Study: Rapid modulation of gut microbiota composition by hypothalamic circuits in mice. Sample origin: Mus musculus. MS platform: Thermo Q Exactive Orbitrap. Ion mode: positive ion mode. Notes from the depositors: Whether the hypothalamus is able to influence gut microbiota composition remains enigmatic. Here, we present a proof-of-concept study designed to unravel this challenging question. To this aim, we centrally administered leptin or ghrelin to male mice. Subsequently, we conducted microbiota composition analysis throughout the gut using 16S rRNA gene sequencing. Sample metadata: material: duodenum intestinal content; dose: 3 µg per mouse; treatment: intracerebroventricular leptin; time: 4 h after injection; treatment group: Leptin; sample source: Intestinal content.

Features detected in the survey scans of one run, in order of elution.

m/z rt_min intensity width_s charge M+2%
83.0604 0.16 5.4e7 20 - -
81.0448 0.38 1.5e7 32 - -
83.0604 0.48 5.5e7 16 - -
90.0914 0.65 3.9e6 66 - -
520.5084 0.92 2.1e6 13 1 -
99.0805 0.98 4.2e6 10 - -
117.0910 0.98 2.1e6 10 - -
81.0448 1.04 1.2e7 30 - -
74.0601 1.04 6.4e6 10 - -
84.0637 1.04 5.1e6 21 - -
151.0615 1.04 4.1e6 17 - -
152.1070 1.15 1.6e7 14 - -
275.1422 1.32 2.7e7 10 - -
261.1266 1.32 1.2e7 10 1 3
595.3489 1.32 2.5e6 13 - -
81.0448 1.43 1.3e7 20 - -
216.1230 1.43 4.8e6 16 - -
195.1227 1.43 4.0e6 16 - -
226.1437 1.48 1.2e7 13 - -
259.1110 1.48 1.2e7 13 - -
233.0954 1.48 1.0e7 13 - -
321.1475 1.48 2.0e6 13 - -
123.0553 1.54 4.6e8 13 1 -
219.0796 1.54 6.4e7 13 - -
531.3425 1.54 9.8e6 20 - -
426.3208 1.54 8.4e6 13 1 -
373.2732 1.54 4.2e6 16 - -
124.0523 1.54 3.5e6 13 - -
355.2624 1.54 2.0e6 20 - -
164.0818 1.54 2.0e6 16 - -
205.0641 1.59 4.8e6 13 1 4
296.1352 1.59 3.9e6 16 - -
263.1058 1.65 6.1e6 13 - -
83.0604 1.70 6.4e7 23 - -
220.1179 1.70 3.1e7 10 - -
227.1752 1.70 2.5e6 13 - -
340.0846 1.70 2.1e6 13 - -
153.0657 1.76 2.4e6 10 - -
486.2379 1.81 5.3e6 13 1 -
262.1646 1.86 2.5e6 13 - -
83.0604 1.92 6.6e7 39 - -
203.1026 1.92 9.4e6 10 1 -
95.0604 1.92 6.0e6 23 - -
219.0797 1.92 3.5e6 16 1 -
277.1214 1.92 3.5e6 20 1 4
132.1019 1.92 3.5e6 43 - -
190.0896 1.92 3.5e6 13 1 -
118.0862 1.92 2.5e6 108 - -
330.2019 1.92 2.4e6 13 1 -
291.1547 1.92 2.0e6 10 - -
429.2704 2.03 4.0e6 13 1 -
183.0764 2.03 3.2e6 13 - -
249.0901 2.08 4.8e6 10 1 -
151.0614 2.08 3.4e6 62 - -
474.2379 2.19 7.6e6 10 1 -
95.0604 2.19 6.4e6 16 - -
291.1005 2.19 3.8e6 13 - -
456.2813 2.30 3.2e6 13 1 -
81.0448 2.35 1.4e7 23 - -
231.1338 2.35 3.9e6 13 1 -
86.0600 2.46 2.8e6 46 1 -
81.0448 2.57 1.3e7 43 - -
345.1765 2.57 6.6e6 16 1 -
95.0604 2.57 6.4e6 46 - -
132.1019 2.57 2.3e6 26 - -
224.0835 2.62 2.7e6 13 1 33
150.0584 2.73 6.3e6 10 - -
515.3148 2.73 4.8e6 16 1 -
483.3426 2.73 2.9e6 13 1 6
162.0583 2.90 6.8e7 13 1 4
166.0653 2.90 4.7e6 13 1 5
217.1181 2.90 2.4e6 16 1 -
325.2117 2.90 2.1e6 13 1 -
83.0604 2.95 7.2e7 52 - -
500.2487 2.95 3.1e6 13 1 -
151.0614 3.06 2.5e6 26 - -
208.0603 3.06 2.4e6 13 - -
326.3777 3.06 2.2e6 10 1 -
332.3308 3.12 8.5e7 13 1 3
304.2997 3.17 2.7e8 13 1 2
83.0603 3.17 8.2e7 19 - -
531.3097 3.22 1.1e7 19 1 4
102.0659 3.22 4.2e6 13 - -
121.0720 3.33 4.5e7 13 - -
102.0662 3.33 4.3e7 10 1 -
238.0991 3.33 7.2e6 16 1 33
62.0368 3.33 3.4e6 10 - -
61.0413 3.33 3.2e6 13 - -
61.0399 3.38 2.3e8 16 1 -
284.3309 3.44 3.2e6 13 1 -
132.1019 3.44 2.2e6 42 - -
423.1979 3.49 4.8e6 13 1 7
151.0614 3.49 3.1e6 23 - -
325.2272 3.55 3.9e6 13 1 -
83.0604 3.66 6.6e7 36 - -
214.2528 3.66 2.7e6 13 - -
144.9821 3.66 2.6e6 46 - -
148.0426 3.71 8.1e6 16 1 5
133.0607 3.71 4.3e6 13 - -
132.1019 3.82 2.0e6 23 - -
